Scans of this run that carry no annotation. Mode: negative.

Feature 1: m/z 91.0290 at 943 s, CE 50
91.029[100]
50.002[45]
74.990[32]
64.018[6]
59.966[2]
65.013[2]
83.084[1]
67.089[1]

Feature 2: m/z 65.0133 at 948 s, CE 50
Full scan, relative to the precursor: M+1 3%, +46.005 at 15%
65.013[100]
64.005[5]
65.040[1]

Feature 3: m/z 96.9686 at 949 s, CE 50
79.956[100]
78.966[48]
78.958[12]

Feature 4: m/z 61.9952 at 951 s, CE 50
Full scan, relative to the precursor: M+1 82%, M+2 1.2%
61.987[100]
61.995[19]
61.961[1]

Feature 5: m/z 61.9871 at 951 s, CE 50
61.987[100]
61.995[19]

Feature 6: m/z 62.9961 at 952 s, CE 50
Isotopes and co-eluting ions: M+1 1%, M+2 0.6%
62.996[100]
63.023[1]

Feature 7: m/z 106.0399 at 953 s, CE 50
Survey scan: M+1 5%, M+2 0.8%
106.040[100]
65.013[20]
64.018[17]
79.029[2]
67.071[1]
79.046[1]
86.989[1]

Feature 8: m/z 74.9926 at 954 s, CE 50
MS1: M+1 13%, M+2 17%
74.993[100]
59.966[1]
72.992[1]
71.913[1]

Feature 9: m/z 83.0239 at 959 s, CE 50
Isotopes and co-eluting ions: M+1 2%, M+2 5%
83.024[100]
65.013[3]
68.000[2]
65.997[1]
56.000[1]

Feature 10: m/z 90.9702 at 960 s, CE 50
90.970[100]
50.002[79]
74.990[40]
64.018[11]
59.966[4]
64.006[3]
59.013[3]
85.025[2]
78.892[2]

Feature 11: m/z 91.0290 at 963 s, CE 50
91.029[100]
50.002[41]
74.990[23]
64.018[6]
59.966[2]
65.013[2]
64.005[2]
57.893[1]

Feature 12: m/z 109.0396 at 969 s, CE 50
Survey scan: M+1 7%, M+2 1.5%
67.029[100]
109.040[39]
82.029[31]
68.013[14]
58.029[9]
50.002[7]
72.985[4]
103.091[4]

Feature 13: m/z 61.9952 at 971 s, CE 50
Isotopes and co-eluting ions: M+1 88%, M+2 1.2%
61.987[100]
61.995[21]

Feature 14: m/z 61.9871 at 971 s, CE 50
61.987[100]
61.995[21]

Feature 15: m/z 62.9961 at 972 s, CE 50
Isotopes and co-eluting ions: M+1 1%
62.996[100]

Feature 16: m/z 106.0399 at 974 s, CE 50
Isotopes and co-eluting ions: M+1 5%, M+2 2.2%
106.040[100]
65.013[25]
64.018[10]
60.910[5]
59.985[4]

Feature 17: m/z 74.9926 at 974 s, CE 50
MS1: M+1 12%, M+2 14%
74.993[100]
59.966[1]

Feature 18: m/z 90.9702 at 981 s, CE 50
90.970[100]
74.990[42]
50.002[10]
59.966[4]
64.018[2]

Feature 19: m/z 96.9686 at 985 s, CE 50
78.966[100]
79.956[99]
78.958[38]

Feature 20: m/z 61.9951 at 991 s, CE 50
61.987[100]
61.995[22]

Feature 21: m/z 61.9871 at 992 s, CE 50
61.987[100]
61.995[22]

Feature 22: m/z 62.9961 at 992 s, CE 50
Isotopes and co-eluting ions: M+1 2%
62.996[100]
60.992[1]

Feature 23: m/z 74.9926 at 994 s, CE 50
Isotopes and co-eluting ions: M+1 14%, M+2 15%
74.993[100]
59.966[1]

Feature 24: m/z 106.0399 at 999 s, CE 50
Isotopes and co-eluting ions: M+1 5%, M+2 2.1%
106.040[100]
65.013[18]
64.018[14]
95.642[4]
63.271[4]
96.441[3]
63.196[3]
51.313[3]
88.732[3]
54.433[3]
52.281[3]

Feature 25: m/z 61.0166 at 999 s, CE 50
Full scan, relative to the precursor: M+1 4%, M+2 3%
60.992[100]
61.017[1]
60.966[1]
60.968[1]

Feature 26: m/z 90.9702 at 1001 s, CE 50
90.970[100]
74.990[32]
50.002[8]
59.966[3]
59.013[2]
58.898[1]

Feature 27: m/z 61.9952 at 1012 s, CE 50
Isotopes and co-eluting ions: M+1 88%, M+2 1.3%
61.987[100]
61.995[21]
61.962[1]

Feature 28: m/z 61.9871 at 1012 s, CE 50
61.987[100]
61.995[22]

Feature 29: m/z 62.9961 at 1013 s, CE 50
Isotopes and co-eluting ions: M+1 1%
62.996[100]
63.022[1]

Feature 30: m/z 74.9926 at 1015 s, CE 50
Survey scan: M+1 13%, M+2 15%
74.993[100]
59.966[1]

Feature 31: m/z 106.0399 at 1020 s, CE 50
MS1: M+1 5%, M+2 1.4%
106.040[100]
65.013[22]
64.018[15]
56.007[2]

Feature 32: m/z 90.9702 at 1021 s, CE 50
90.970[100]
74.990[40]
50.002[12]
59.966[5]
75.961[3]
86.025[2]

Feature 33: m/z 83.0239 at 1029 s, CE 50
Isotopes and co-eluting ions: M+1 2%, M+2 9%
83.024[100]
65.013[2]
74.308[2]
59.828[2]
74.800[2]
51.805[1]

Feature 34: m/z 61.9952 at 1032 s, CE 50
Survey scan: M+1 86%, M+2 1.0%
61.987[100]
61.995[21]
61.961[1]

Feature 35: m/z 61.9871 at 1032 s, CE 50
61.987[100]
61.995[21]
61.962[1]

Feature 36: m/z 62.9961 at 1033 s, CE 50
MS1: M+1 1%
62.996[100]

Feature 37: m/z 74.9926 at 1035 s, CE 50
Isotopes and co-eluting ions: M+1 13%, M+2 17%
74.993[100]
59.966[1]

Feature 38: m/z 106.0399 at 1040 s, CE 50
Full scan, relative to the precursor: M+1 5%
106.040[100]
65.013[25]
64.018[14]
88.983[3]

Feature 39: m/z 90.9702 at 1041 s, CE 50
90.970[100]
74.990[42]
50.002[10]
59.966[4]
75.961[2]
84.999[2]

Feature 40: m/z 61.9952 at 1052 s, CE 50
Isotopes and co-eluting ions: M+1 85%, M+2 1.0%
61.987[100]
61.995[22]

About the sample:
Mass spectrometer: Q Exactive
Run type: pooled QC
Method: data-dependent acquisition, negative mode, collision energy 50
This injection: chromatography: HILIC; SeQuant ZIC- pHILIC (150 x 2.1mm,5um); material: Marine particulate matter
Data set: Homarine catabolism: Isotope-tracing metabolomics experiments for cruise TN397
